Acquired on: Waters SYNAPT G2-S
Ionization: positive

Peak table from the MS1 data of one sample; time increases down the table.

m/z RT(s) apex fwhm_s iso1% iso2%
152.082 711 2.6e2 100 - -
274.098 711 2.5e2 43 - -
758.225 711 1.7e2 28 - -
171.063 711 1.4e2 36 - -
351.099 715 1.1e3 160 - -
199.126 715 2.7e2 59 - -
363.105 715 2.3e2 36 - -
153.066 715 2.1e2 64 - -
829.727 715 1.9e2 28 - -
361.237 715 1.8e2 24 - -
509.201 715 1.8e2 31 - -
815.706 715 1.7e2 28 - -
817.665 718 5.6e2 67 - -
546.815 718 4.8e2 28 - -
489.193 718 4.1e2 20 - -
766.749 718 3.9e2 39 - -
204.124 718 3.8e2 87 - -
631.271 718 3.1e2 59 - -
121.077 718 2.4e2 72 - -
234.894 718 2.2e2 20 - -
520.818 718 2.0e2 28 - -
683.787 718 1.4e2 41 - -
187.126 723 1.0e3 135 - -
537.354 723 7.3e2 13 - -
245.098 723 5.2e2 39 - -
167.080 723 4.4e2 24 - -
166.135 723 3.4e2 115 - -
231.145 723 2.3e2 35 - -
752.783 723 2.1e2 51 - -
233.139 723 2.0e2 33 - -
681.268 723 1.8e2 28 - -
275.890 723 1.7e2 43 - -
354.284 726 5.2e2 154 - -
505.167 726 3.2e2 143 - -
152.023 726 2.7e2 47 - -
208.147 726 2.1e2 48 - -
327.383 726 1.8e2 83 - -
831.682 731 8.0e2 60 - -
787.584 731 3.3e2 43 - -
285.131 731 3.2e2 144 - -
